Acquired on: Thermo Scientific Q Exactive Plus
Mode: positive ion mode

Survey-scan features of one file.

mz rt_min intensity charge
311.207 6.49 5.4e5 1
303.170 6.50 2.7e6 1
400.254 6.50 1.6e6 1
428.069 6.50 1.5e6 1
391.270 6.50 8.8e5 1
209.117 6.54 7.2e5 1
227.128 6.55 2.6e6 1
143.070 6.55 4.7e5 -
342.212 6.57 1.1e6 1
86.097 6.59 1.1e6 1
405.286 6.59 5.0e5 1
532.296 6.60 5.2e5 1
518.317 6.61 3.1e6 1
473.259 6.61 2.8e6 1
504.265 6.61 2.1e6 1
326.073 6.68 9.2e5 1
279.170 6.70 9.0e5 1
580.354 6.70 7.2e5 1
334.176 6.71 7.2e5 -
446.296 6.74 2.1e6 1
548.363 6.75 4.1e6 1
525.288 6.75 8.0e5 1
499.275 6.75 7.4e5 1
244.170 6.76 8.5e5 1
165.055 6.81 1.6e6 1
147.044 6.81 9.8e5 1
402.270 6.81 9.8e5 1
342.212 6.83 5.0e5 1
372.259 6.84 1.0e6 1
399.223 6.85 2.6e6 1
444.280 6.85 1.5e6 1
430.228 6.87 1.7e6 1
258.186 6.87 5.0e5 1
562.343 6.88 2.8e6 1
517.285 6.88 2.2e6 1
548.291 6.89 2.1e6 1
182.081 6.90 1.1e6 1
186.113 6.90 7.9e5 1
164.071 6.90 6.6e5 1
281.196 6.91 7.4e5 1
